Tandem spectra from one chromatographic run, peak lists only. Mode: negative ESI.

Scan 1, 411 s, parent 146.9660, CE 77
41.999 (26) 43.002 (60) 45.993 (35) 61.988 (999) 86.052 (21) 111.047 (23) 127.043 (21) 129.058 (119) 130.042 (56)

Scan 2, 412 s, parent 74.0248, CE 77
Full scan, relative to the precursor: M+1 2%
73.962 (5) 74.025 (999)

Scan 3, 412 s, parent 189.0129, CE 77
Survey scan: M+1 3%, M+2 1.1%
45.993 (29) 61.988 (999) 104.035 (155) 144.962 (22)

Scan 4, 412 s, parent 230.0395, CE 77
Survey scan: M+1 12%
61.988 (999) 127.051 (47) 145.062 (224)

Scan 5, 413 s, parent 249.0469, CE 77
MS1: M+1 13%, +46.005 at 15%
61.988 (35) 127.051 (24) 150.017 (126) 167.044 (999) 168.047 (20) 169.051 (49)

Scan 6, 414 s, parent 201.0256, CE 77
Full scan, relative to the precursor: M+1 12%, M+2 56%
59.014 (999) 99.926 (53) 115.921 (23) 116.929 (68) 157.036 (56) 201.026 (99)

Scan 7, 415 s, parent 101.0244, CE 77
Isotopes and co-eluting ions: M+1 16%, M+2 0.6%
41.003 (76) 57.035 (999) 101.024 (278)

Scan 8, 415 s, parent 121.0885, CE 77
61.021 (30) 76.039 (16) 107.890 (11) 115.889 (10) 121.089 (999)

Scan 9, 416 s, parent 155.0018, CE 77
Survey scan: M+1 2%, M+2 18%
59.014 (999) 76.970 (201) 87.105 (27)

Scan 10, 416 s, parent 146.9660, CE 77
45.993 (41) 61.988 (999) 129.058 (27)

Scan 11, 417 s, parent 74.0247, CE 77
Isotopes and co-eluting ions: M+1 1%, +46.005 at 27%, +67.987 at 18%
74.025 (999)

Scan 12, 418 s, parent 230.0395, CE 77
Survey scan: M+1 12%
61.988 (999) 127.052 (45) 145.062 (198)

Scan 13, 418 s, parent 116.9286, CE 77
73.030 (999) 99.009 (98) 116.929 (60)

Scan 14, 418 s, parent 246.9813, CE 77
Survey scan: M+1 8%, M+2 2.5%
59.014 (999) 61.988 (25) 141.017 (394) 164.978 (28) 167.044 (51)

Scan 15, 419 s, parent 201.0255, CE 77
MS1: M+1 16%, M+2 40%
59.014 (999) 78.959 (48) 157.036 (56) 159.015 (21) 201.025 (97)

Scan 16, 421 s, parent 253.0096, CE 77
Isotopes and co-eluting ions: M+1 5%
78.959 (999) 96.969 (37) 171.006 (516)

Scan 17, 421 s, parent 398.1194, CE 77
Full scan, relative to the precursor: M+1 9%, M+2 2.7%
59.014 (999) 61.988 (172) 78.959 (156) 78.962 (21) 141.017 (505) 152.996 (168) 242.080 (58)

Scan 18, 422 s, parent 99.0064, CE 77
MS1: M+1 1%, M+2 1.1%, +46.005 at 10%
47.641 (21) 59.014 (999)

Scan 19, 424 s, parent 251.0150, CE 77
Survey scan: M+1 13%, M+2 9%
101.025 (28) 123.006 (187) 129.019 (74) 151.001 (140) 169.012 (999) 188.986 (152) 251.015 (46)

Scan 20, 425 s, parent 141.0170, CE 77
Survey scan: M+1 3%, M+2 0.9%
59.014 (999)

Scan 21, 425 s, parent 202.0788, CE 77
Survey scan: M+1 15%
57.154 (64) 59.014 (999) 60.119 (61) 68.789 (61) 78.432 (65) 78.959 (107) 83.649 (64) 108.698 (75) 109.581 (65) 120.806 (67) 165.343 (67) 183.877 (68)

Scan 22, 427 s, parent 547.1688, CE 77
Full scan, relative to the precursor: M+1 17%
187.042 (119) 205.052 (78) 366.108 (20) 367.105 (999)

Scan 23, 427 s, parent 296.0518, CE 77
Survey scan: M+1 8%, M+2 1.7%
78.959 (924) 140.012 (481) 152.996 (109) 214.049 (999)

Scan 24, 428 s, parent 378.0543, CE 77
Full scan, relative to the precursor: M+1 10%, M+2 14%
78.959 (715) 140.012 (318) 152.996 (71) 205.053 (22) 214.049 (999) 296.039 (26)

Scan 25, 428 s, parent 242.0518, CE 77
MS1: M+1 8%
61.988 (999) 68.049 (49) 69.086 (47) 78.959 (121)

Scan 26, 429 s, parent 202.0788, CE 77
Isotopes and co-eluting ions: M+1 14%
45.923 (129) 59.014 (999) 78.959 (159) 99.926 (265) 100.926 (196) 115.921 (377) 116.921 (208) 159.034 (110)

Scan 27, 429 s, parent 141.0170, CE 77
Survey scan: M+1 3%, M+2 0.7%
59.014 (999)

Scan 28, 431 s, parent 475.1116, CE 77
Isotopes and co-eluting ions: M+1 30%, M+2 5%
76.986 (92) 78.959 (89) 125.036 (86) 150.017 (83) 181.060 (161) 182.939 (87) 183.992 (81) 198.772 (78) 206.242 (84) 207.039 (108) 221.055 (134) 238.081 (198) 282.058 (150) 294.071 (146) 311.019 (83) 328.061 (999) 374.739 (83)

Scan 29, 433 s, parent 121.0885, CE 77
40.019 (15) 61.021 (19) 121.089 (999)

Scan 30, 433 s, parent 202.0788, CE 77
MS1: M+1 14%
59.014 (999) 60.055 (92) 63.014 (105) 88.866 (95) 93.026 (116) 99.042 (102) 177.144 (95) 177.937 (95)

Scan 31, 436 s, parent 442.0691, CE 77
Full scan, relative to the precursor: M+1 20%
78.959 (37) 88.040 (128) 89.090 (20) 115.004 (43) 119.051 (22) 119.878 (24) 132.030 (999) 133.015 (47) 136.965 (43) 309.018 (24)

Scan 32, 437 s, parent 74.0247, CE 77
41.058 (13) 44.717 (12) 64.340 (12) 74.025 (999)

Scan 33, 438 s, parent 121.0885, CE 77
61.021 (21) 117.116 (14) 121.089 (999)

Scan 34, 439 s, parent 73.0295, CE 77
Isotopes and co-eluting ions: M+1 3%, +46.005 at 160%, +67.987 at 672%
44.998 (60) 73.030 (999)

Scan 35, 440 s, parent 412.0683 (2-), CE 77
92.017 (47) 96.970 (183) 107.037 (78) 134.047 (999) 135.051 (48) 158.925 (212) 174.980 (106) 208.038 (46) 211.001 (119) 247.971 (52) 254.947 (47) 272.958 (94) 331.014 (62) 339.077 (105) 346.056 (82) 357.089 (72) 398.114 (122) 408.011 (128) 416.125 (85) 478.081 (121) 686.142 (58) 745.180 (192)

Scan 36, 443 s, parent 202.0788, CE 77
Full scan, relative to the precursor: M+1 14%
59.014 (999) 61.988 (261) 88.960 (79) 174.965 (79)

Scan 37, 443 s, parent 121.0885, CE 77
55.891 (16) 61.021 (16) 93.035 (20) 113.878 (18) 121.089 (999)

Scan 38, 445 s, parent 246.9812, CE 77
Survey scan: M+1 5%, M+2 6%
59.014 (999) 67.967 (25) 108.130 (30) 141.017 (406) 150.966 (22) 179.779 (30) 182.990 (26) 196.769 (22)

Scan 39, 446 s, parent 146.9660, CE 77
45.993 (26) 57.035 (26) 61.988 (999) 85.030 (48) 101.024 (33) 103.040 (31) 129.019 (140)

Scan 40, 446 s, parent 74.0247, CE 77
44.245 (14) 44.326 (15) 51.587 (14) 62.471 (15) 74.025 (999)

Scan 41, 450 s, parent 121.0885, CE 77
60.924 (19) 61.021 (22) 93.034 (19) 96.888 (14) 103.080 (14) 121.089 (999)

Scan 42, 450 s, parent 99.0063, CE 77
41.999 (27) 43.027 (25) 59.014 (999)

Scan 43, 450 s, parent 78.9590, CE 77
62.964 (24) 68.059 (6) 78.959 (999)

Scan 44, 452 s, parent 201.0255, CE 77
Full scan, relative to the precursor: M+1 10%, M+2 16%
59.014 (999) 78.959 (31) 157.036 (45) 159.015 (20) 201.025 (102)

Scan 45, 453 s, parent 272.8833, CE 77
78.959 (33) 99.926 (368) 116.929 (999) 154.948 (30) 236.862 (29) 254.873 (31) 272.883 (170)

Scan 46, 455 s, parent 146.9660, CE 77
45.994 (32) 57.035 (30) 61.988 (999) 85.030 (34) 101.025 (31) 103.040 (30) 129.020 (117)

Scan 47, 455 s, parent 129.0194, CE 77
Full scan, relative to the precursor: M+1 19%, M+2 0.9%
85.029 (999) 86.033 (28) 129.019 (121)

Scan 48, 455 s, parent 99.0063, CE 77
51.053 (23) 59.014 (999) 81.953 (26) 99.009 (23)

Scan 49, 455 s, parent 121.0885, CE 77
46.790 (16) 48.385 (17) 51.395 (18) 55.866 (17) 58.428 (15) 61.021 (19) 93.696 (17) 110.369 (19) 116.544 (14) 121.089 (999)

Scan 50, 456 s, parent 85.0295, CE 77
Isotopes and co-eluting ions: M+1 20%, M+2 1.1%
41.240 (11) 41.820 (12) 44.314 (12) 49.128 (12) 51.863 (13) 52.911 (11) 65.621 (11) 73.711 (11) 74.466 (12) 82.839 (13) 85.030 (999)

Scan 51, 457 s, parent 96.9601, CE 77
79.957 (237) 96.960 (999)

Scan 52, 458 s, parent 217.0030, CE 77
59.014 (38) 79.957 (213) 96.960 (999)

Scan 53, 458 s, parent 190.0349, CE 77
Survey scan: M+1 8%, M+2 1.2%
101.052 (999) 127.031 (121) 128.034 (20) 145.042 (153) 190.035 (23)

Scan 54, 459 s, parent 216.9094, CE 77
59.014 (37) 79.957 (218) 96.960 (999)

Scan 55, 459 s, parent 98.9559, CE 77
59.014 (35) 79.958 (12) 81.953 (230) 81.962 (31) 98.956 (999)

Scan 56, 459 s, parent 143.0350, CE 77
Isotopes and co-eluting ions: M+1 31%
101.052 (999)

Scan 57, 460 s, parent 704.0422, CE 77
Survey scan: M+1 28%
78.959 (999) 96.960 (21) 96.970 (84) 111.020 (58) 158.925 (241) 174.980 (25) 176.936 (65) 272.957 (133) 282.039 (126) 300.049 (28) 323.028 (49) 362.005 (83) 384.984 (210) 402.995 (94) 606.075 (399)

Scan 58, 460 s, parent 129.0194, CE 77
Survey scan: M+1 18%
45.994 (33) 57.035 (26) 60.009 (22) 85.030 (999) 86.033 (21) 129.019 (151)

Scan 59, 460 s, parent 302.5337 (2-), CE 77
71.325 (34) 78.959 (999) 95.615 (28) 96.960 (137) 96.970 (180) 111.020 (363) 115.018 (31) 127.207 (41) 133.014 (52) 140.874 (37) 158.925 (168) 176.936 (60) 177.903 (29) 236.692 (35) 282.038 (153) 300.048 (49) 341.978 (35) 563.070 (61)

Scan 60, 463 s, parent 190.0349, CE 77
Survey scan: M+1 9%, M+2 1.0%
87.009 (26) 101.052 (999) 111.009 (49) 127.031 (117) 145.042 (160) 190.035 (20)

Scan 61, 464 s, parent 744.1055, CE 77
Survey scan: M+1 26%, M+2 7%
78.959 (999) 96.970 (49) 134.047 (110) 180.907 (24) 192.991 (24) 211.001 (104) 240.928 (29) 294.940 (44) 312.950 (159) 328.046 (36) 346.056 (93) 368.037 (36) 429.993 (89) 448.004 (267) 472.004 (33) 490.014 (139) 562.036 (109)

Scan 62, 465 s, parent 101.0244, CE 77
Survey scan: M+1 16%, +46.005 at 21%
41.003 (86) 56.996 (38) 57.035 (999) 58.038 (30) 59.014 (25) 71.014 (52) 73.030 (45) 101.024 (401)

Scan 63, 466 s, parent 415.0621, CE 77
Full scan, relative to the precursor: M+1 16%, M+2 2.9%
78.959 (999) 96.970 (37) 152.996 (430) 171.006 (76) 241.012 (248) 333.059 (831) 355.029 (44)

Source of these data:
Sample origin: Mus musculus
Instrument: Thermo orbitrap exploris 240
Sample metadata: treatment: 13C-labelled BCAA (Leu, Ile, Val) tracer; time: 24 h; material: differentiated brown adipocytes; genotype: MBC knockout; chromatography: HILIC; ACQUITY UPLC BEH Amide (100 × 2.1mm, 1.7um); Cell
Dataset: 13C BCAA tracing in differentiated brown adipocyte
